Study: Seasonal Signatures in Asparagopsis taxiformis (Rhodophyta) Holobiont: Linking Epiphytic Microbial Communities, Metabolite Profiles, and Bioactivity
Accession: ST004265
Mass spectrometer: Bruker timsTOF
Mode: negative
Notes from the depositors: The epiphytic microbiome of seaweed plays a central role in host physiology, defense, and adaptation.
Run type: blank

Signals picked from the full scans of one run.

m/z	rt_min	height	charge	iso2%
440.8607	0.15	1.4e3	-	-
255.2328	0.20	1.4e3	-	-
364.8731	0.36	1.2e3	-	-
346.8468	0.41	1.3e3	-	-
180.9263	0.44	1.5e3	-	-
564.7909	0.50	1.4e3	-	-
606.7809	0.52	1.5e3	-	-
291.8960	0.52	1.5e3	-	-
310.9348	0.52	1.4e3	-	-
204.9708	0.54	1.6e3	-	-
376.9070	0.54	1.4e3	-	-
452.8110	0.54	1.2e3	-	-
117.9285	0.56	1.2e3	-	-
417.8563	0.58	1.3e3	-	-
361.8666	0.68	1.4e3	-	-
341.8691	0.70	1.4e3	-	-
388.8355	0.76	1.3e3	-	-
116.9507	0.80	1.4e3	-	-
262.9073	0.83	1.5e3	-	-
370.8884	0.83	1.3e3	-	-
255.2329	0.90	1.5e3	-	-
204.9134	1.06	1.4e3	-	-
198.9539	1.09	1.2e3	-	-
310.8775	1.23	1.3e3	-	-
361.8667	1.26	1.3e3	-	-
116.9508	1.43	1.2e3	-	-
361.8673	1.47	1.4e3	-	-
117.9286	1.67	1.2e3	-	-
346.8474	1.69	1.5e3	-	-
310.8774	1.72	1.3e3	-	-
388.8355	1.76	1.2e3	-	-
341.8697	1.78	1.4e3	-	-
204.9133	1.79	1.4e3	-	-
346.8484	1.91	1.3e3	-	-
116.9507	1.93	1.2e3	-	-
361.8669	1.96	1.2e3	-	-
364.8745	2.02	1.3e3	-	-
142.9961	2.05	1.5e3	-	-
361.8669	2.07	1.2e3	-	-
174.9925	2.08	1.5e3	-	-
117.9286	2.10	1.4e3	-	-
304.9186	2.12	1.1e3	-	-
341.8695	2.20	1.3e3	-	-
270.9422	2.22	1.4e3	-	-
117.9286	2.27	1.3e3	-	-
204.9706	2.31	1.4e3	-	-
361.8669	2.41	1.3e3	-	-
117.9286	2.43	1.3e3	-	-
144.9651	2.44	1.0e3	-	-
270.9427	2.50	1.2e3	-	-
246.9299	2.58	1.6e3	-	-
255.2331	2.58	1.5e3	-	-
291.8963	2.58	1.5e3	-	-
204.9135	2.60	1.2e3	-	-
346.8470	2.72	1.3e3	-	-
364.8740	2.79	1.2e3	-	-
204.9709	2.84	1.5e3	-	-
117.9288	2.84	1.4e3	-	-
116.9507	2.89	1.4e3	-	-
198.9539	3.01	1.1e3	-	-
346.8465	3.04	1.3e3	-	-
174.9925	3.13	1.5e3	-	-
270.9427	3.20	1.4e3	-	-
388.8350	3.40	1.2e3	-	-
346.8480	3.40	1.2e3	-	-
244.9058	3.42	1.4e3	-	-
494.7982	3.44	1.1e3	-	-
376.9067	3.61	1.4e3	-	-
117.9286	3.66	1.3e3	-	-
346.8476	3.68	1.4e3	-	-
142.9962	3.80	1.5e3	-	-
116.9508	3.85	1.3e3	-	-
352.8626	3.95	1.2e3	-	-
255.2330	4.04	1.5e3	-	-
116.9506	4.04	1.4e3	-	-
467.8314	4.04	1.3e3	-	-
166.9578	4.09	1.2e3	-	-
422.8362	4.21	1.1e3	-	-
370.8890	4.23	1.4e3	-	-
436.8388	4.23	1.1e3	-	-
452.8146	4.24	1.3e3	-	-
410.8253	4.26	1.5e3	-	-
447.8337	4.26	1.3e3	-	-
182.9890	4.28	1.3e3	-	-
344.8539	4.33	1.3e3	-	-
300.8976	4.40	1.2e3	-	-
520.8143	4.45	1.4e3	-	-
416.8992	4.47	1.2e3	-	-
381.8690	4.50	1.3e3	-	-
370.8899	4.50	1.3e3	-	-
255.2330	4.52	1.4e3	-	-
142.9960	4.52	1.4e3	-	-
458.8289	4.52	1.2e3	-	-
528.8023	4.60	1.2e3	-	-
450.8191	4.62	1.5e3	-	-
116.9505	4.62	1.4e3	-	-
470.8384	4.62	1.4e3	-	-
246.9304	4.71	1.4e3	-	-
372.8619	4.72	1.6e3	-	-
425.8441	4.78	1.4e3	-	-
